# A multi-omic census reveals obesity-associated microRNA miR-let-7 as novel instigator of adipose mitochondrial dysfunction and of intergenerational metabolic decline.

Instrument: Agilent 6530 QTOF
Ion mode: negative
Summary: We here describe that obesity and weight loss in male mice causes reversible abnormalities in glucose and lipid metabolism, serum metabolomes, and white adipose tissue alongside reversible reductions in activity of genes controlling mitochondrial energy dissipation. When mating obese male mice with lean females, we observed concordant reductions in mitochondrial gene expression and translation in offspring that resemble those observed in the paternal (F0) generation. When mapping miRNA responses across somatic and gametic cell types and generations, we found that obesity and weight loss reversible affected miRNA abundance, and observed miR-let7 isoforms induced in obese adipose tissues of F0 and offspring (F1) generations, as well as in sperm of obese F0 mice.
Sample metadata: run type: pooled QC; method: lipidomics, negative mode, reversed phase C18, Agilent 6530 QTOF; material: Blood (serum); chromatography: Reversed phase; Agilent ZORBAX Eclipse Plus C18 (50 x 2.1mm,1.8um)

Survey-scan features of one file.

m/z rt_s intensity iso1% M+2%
922.578 314 2.1e4 52 -
339.329 315 5.2e3 25 -
714.508 318 3.3e4 45 12
365.344 318 6.5e3 34 -
796.514 318 5.6e3 49 -
768.553 318 3.4e3 - -
792.575 319 3.4e4 47 16
874.579 320 4.1e3 - -
890.591 320 3.5e4 57 20
972.595 320 3.8e3 - -
874.573 321 3.7e3 - -
762.509 321 1.9e5 47 -
866.591 321 1.1e5 53 -
614.537 322 8.7e3 42 11
846.535 322 4.1e3 33 -
552.500 322 3.8e3 46 -
738.509 322 7.8e4 45 -
820.514 322 1.2e4 53 -
948.593 322 1.0e4 66 -
554.516 323 4.6e3 40 -
844.575 323 2.7e4 - -
842.590 324 1.6e5 49 -
924.594 324 1.6e4 56 23
655.423 324 4.0e3 49 17
1006.595 325 4.0e3 57 32
387.028 325 6.0e3 13 -
582.510 325 4.3e3 43 18
565.448 325 4.2e3 43 -
239.096 326 3.7e3 - -
830.591 327 1.5e4 46 -
637.469 328 5.9e3 35 15
822.540 329 5.5e3 56 -
740.523 330 3.5e4 47 13
854.591 331 7.9e3 58 -
1578.163 331 6.7e3 101 53
794.553 331 3.8e3 47 -
818.593 331 4.6e5 48 13
788.524 331 5.2e4 52 15
900.594 331 3.1e4 50 17
744.555 331 8.0e3 50 -
870.533 331 5.9e3 58 -
804.578 331 4.0e3 43 -
764.524 332 1.1e5 46 13
846.528 332 1.3e4 51 -
848.593 332 6.5e3 51 -
872.564 332 5.7e3 49 -
878.601 332 5.3e3 59 -
824.578 332 5.0e3 45 -
976.581 333 4.0e3 - -
870.600 333 3.5e3 - -
982.597 335 6.9e3 51 27
850.597 336 3.7e3 54 -
239.062 336 5.7e3 - -
313.081 336 5.3e3 31 -
826.596 337 9.6e3 55 -
726.589 337 5.0e3 52 -
239.095 337 5.0e3 - -
786.609 337 4.7e3 51 -
201.037 337 7.3e3 - -
353.344 338 3.8e3 34 -
157.000 338 5.6e3 - -
223.023 339 3.7e4 8 -
305.025 339 2.5e4 - -
463.014 339 5.1e3 - -
387.028 339 9.9e3 - -
381.011 339 7.0e3 - -
698.514 341 8.6e3 47 -
828.518 342 1.8e4 49 -
746.514 343 1.0e5 47 -
716.524 343 7.6e3 58 16
804.517 344 9.6e3 50 -
722.514 344 6.2e4 45 -
853.613 344 4.7e3 38 -
852.612 345 7.7e3 55 23
1008.612 345 6.9e3 67 -
820.577 345 4.2e3 49 -
626.537 345 4.3e3 49 18
1002.596 345 3.7e3 58 23
700.528 345 3.6e3 45 -
596.527 346 5.6e4 43 11
748.528 347 6.3e4 47 -
926.610 347 3.3e4 56 19
830.555 347 7.5e3 53 -
536.505 347 6.1e3 - -
1630.196 347 7.4e3 101 51
874.618 347 5.5e3 64 -
844.609 348 5.9e5 52 14
724.526 348 1.4e4 44 -
898.593 348 6.8e3 48 -
770.570 348 1.0e4 48 -
892.607 351 8.3e4 58 18
974.609 351 5.2e3 54 -
1654.194 351 4.7e3 106 61
832.601 351 3.9e3 54 26
234.978 351 3.3e3 - -
868.608 352 3.9e5 54 -
772.530 352 2.7e4 49 21
1678.194 352 3.9e3 100 66
794.571 352 7.5e3 48 -
922.584 352 4.8e3 53 -
854.578 352 4.0e3 57 -
872.618 353 4.0e3 31 -
950.610 354 2.4e4 60 -
804.612 354 4.6e3 - -
547.437 355 3.6e3 42 19
750.539 355 8.2e3 46 -
591.427 355 7.6e3 39 15
817.641 355 3.4e3 - -
1032.612 356 5.4e3 58 -
742.540 359 5.8e4 43 12
824.543 359 1.1e4 50 16
895.625 360 7.3e3 - -
820.606 360 1.5e4 51 16
598.542 361 1.1e4 43 10
790.540 361 3.1e4 54 18
367.360 361 2.0e4 28 7
449.363 362 3.8e3 - -
766.540 363 1.2e5 47 14
848.545 363 2.2e4 53 16
930.552 363 4.1e3 54 22
563.437 363 3.6e3 - -
642.568 364 3.9e3 43 13
870.623 365 8.3e4 56 17
1034.625 365 5.6e3 50 27
952.625 365 1.4e4 54 20
700.529 365 5.2e3 42 -
473.401 366 4.1e4 34 7
561.453 367 3.8e3 - -
858.623 369 8.7e3 54 20
239.096 369 6.3e3 - -
239.062 369 6.0e3 - -
843.659 369 1.1e4 - -
928.625 372 1.8e4 55 21
1010.628 372 6.1e3 - -
846.623 372 1.2e5 50 15
882.623 373 4.1e3 62 -
1011.633 374 3.8e3 39 16
871.641 374 6.9e3 - -
869.669 375 1.8e4 - -
915.601 375 7.5e3 63 21
969.610 375 3.4e3 70 28
831.657 377 4.8e3 - -
754.620 377 2.5e4 51 17
814.641 377 2.1e4 53 -
487.380 379 5.8e3 32 13
854.627 379 4.3e3 64 -
790.595 380 3.9e3 48 -
381.375 381 6.9e3 - -
561.453 381 5.4e3 41 -
857.671 382 7.7e3 - -
726.545 382 1.0e4 49 -
774.544 383 6.1e4 49 -
744.554 383 5.3e3 46 -
856.550 383 1.1e4 52 -
858.665 383 3.8e3 44 -
818.618 384 4.8e3 44 -
780.636 384 3.0e4 52 16
840.656 384 2.5e4 54 -
922.659 384 7.2e3 58 -
750.545 385 4.7e4 48 -
832.548 385 8.8e3 52 -
728.560 386 1.1e4 50 18
816.647 387 1.4e4 50 -
776.560 388 5.0e4 50 -
858.565 388 9.4e3 59 -
624.558 388 8.7e3 41 25
834.563 388 6.4e3 - -
752.559 389 3.3e4 46 14
954.643 390 3.7e3 57 -
835.566 390 3.4e3 29 -
872.640 390 1.9e4 53 18
621.474 391 6.1e3 43 12
844.655 392 5.0e3 - -
842.671 393 2.4e4 53 -
239.098 394 4.9e3 - -
896.642 394 1.2e4 53 32
1009.679 395 4.4e3 - -
920.643 396 5.5e3 57 -
845.675 396 5.6e4 52 17
605.479 396 2.6e4 41 11
927.678 396 1.1e4 62 25
778.575 396 1.0e4 51 -
806.650 397 1.7e4 53 19
866.672 397 1.3e4 57 26
948.676 397 3.5e3 61 -
800.662 400 2.3e4 53 17
860.673 400 3.5e3 55 -
768.636 400 1.4e4 53 18
828.660 400 1.2e4 53 -
910.660 400 3.6e3 52 -
871.691 401 6.9e4 55 18
953.693 401 1.3e4 62 24
882.641 401 4.4e3 57 -
1036.696 401 3.5e3 - -
848.646 401 5.4e3 - -
874.689 401 3.5e3 - -
1035.696 402 5.4e3 - -
239.096 402 4.6e3 - -
794.650 403 8.4e3 53 17
798.648 403 6.3e3 58 -
826.677 404 1.6e4 57 -
854.672 404 6.7e3 63 24
728.561 405 3.8e3 - -
670.599 406 4.6e3 46 -
824.661 407 3.7e3 - -
830.668 407 8.0e3 54 25
730.576 409 7.4e3 51 14
874.670 410 6.0e3 - -
395.391 411 7.0e3 - -
579.395 417 4.6e3 57 -
859.689 418 9.9e3 57 20
902.694 418 7.1e3 60 36
782.652 418 1.3e5 50 14
842.673 418 1.0e5 51 -
818.628 418 3.7e4 50 44
896.645 418 3.5e4 54 -
924.675 418 2.8e4 58 19
828.658 418 5.7e3 55 -
873.688 419 8.5e3 - -
942.642 419 7.3e3 73 31
864.653 419 5.5e3 64 -
845.653 420 2.2e4 - -
814.677 420 5.7e3 58 21
846.649 421 1.5e4 43 -
968.650 422 4.8e3 71 33
928.704 422 4.2e3 61 42
808.667 423 6.6e4 54 16
868.688 423 5.2e4 54 17
844.662 423 2.6e4 - -
950.690 423 1.5e4 62 21
898.694 423 8.8e3 49 26
922.659 423 1.9e4 57 -
802.576 423 8.3e3 64 -
778.575 425 9.1e3 55 -
756.591 426 5.6e3 52 -
680.618 427 5.5e3 51 -
804.591 428 1.2e4 54 -
780.591 430 1.6e4 53 -
862.595 430 4.0e3 64 -
652.589 431 2.0e4 48 22
628.545 431 7.6e3 40 37
1175.775 432 1.3e4 82 37
265.151 435 3.4e3 - -
654.571 437 8.3e3 49 44
618.583 437 3.8e3 46 -
678.604 437 2.5e4 50 -
732.579 437 4.4e3 55 -
956.703 437 3.4e3 - -
832.643 438 6.5e3 - -
859.673 438 4.0e3 68 28
796.667 439 2.1e4 52 17
873.706 439 1.9e4 55 17
938.690 439 4.9e3 62 25
834.645 439 3.4e3 50 17
856.688 439 1.7e4 53 19
910.663 439 6.7e3 56 -
955.709 439 4.6e3 - -
833.647 440 3.8e3 - -
828.693 440 8.6e3 61 18
694.633 446 3.7e3 - -
698.630 448 2.1e4 49 -
752.603 448 9.3e3 48 -
638.610 449 1.3e4 43 12
674.587 449 7.7e3 47 47
59.080 449 3.4e3 - -
758.608 449 5.8e3 58 -
701.607 450 5.4e3 - -
681.587 450 4.4e3 - -
680.588 450 5.9e3 - -
704.620 451 1.6e4 50 19
668.617 451 4.7e3 - -
666.607 453 1.3e4 45 -
702.604 453 3.7e3 52 -
700.605 453 7.6e3 - -
642.561 453 4.4e3 41 -
724.646 454 2.0e4 49 16
664.625 454 1.2e4 48 -
778.618 454 8.5e3 49 16
727.625 454 4.6e3 - -
224.028 456 3.7e3 - -
692.620 458 9.4e3 49 -
846.659 458 1.3e4 59 45
952.706 458 8.8e3 60 23
873.685 458 7.6e3 55 22
810.683 459 3.6e4 56 16
870.703 459 2.7e4 57 18
900.714 459 4.3e3 57 25
970.666 459 3.8e3 76 36
924.676 459 1.0e4 60 22
766.619 467 4.3e3 54 -
652.625 468 9.7e3 46 15
688.602 468 5.4e3 50 47
712.646 469 1.6e4 44 15
529.464 470 3.1e5 38 8
680.621 471 2.2e5 46 -
656.576 471 4.8e4 44 39
620.599 471 2.6e4 45 12
734.593 471 1.2e4 51 -
666.605 472 7.6e3 47 -
683.601 474 2.5e4 - -
710.625 474 1.0e4 43 -
706.636 476 1.3e5 48 13
682.599 476 3.8e4 - -
646.615 476 1.7e4 48 12
736.645 476 6.4e3 54 -
684.595 476 1.8e4 38 10
709.618 477 1.6e4 - -
760.607 477 1.3e4 47 16
527.448 482 3.9e4 40 -
682.628 484 1.3e4 51 -
658.589 484 3.6e3 48 -
780.634 487 7.5e3 53 -
697.637 487 3.6e3 - -
726.662 487 1.8e4 51 20
666.640 487 1.3e4 44 14
702.617 487 7.6e3 47 40
729.639 487 4.6e3 51 19
752.677 489 3.8e3 60 -
748.609 490 4.6e3 65 18
694.636 491 3.7e4 50 19
670.592 491 1.2e4 44 44
634.615 491 4.8e3 55 -
697.620 491 6.2e3 50 20
736.682 499 3.4e3 53 -
711.634 509 1.4e4 46 13
762.623 509 1.0e4 51 15
708.652 510 8.7e4 50 16
684.607 510 2.6e4 49 42
648.631 510 1.2e4 47 14
738.664 510 5.0e3 57 -
724.681 521 3.6e3 53 30
722.667 521 3.5e3 44 -
711.667 522 3.6e3 - -
738.698 536 5.2e3 54 -
775.613 638 3.4e3 - -
456.999 645 3.3e3 - -
305.218 669 5.6e3 21 -
265.151 672 4.9e3 - -
321.004 677 3.7e3 - -
283.035 677 3.5e3 - -
321.004 711 3.4e3 - -
305.218 719 4.0e3 - -
305.218 730 4.0e3 - -
113.074 743 3.4e3 - -
288.015 757 3.7e3 - -
288.015 784 4.5e3 - -
113.074 805 3.4e3 - -
447.017 816 3.5e3 - -
288.015 817 5.7e3 - -
447.033 832 3.5e3 - -
288.012 838 5.5e3 - -
288.016 845 5.6e3 - -
288.018 852 5.5e3 - -
447.023 858 3.6e3 - -
447.033 859 3.4e3 - -
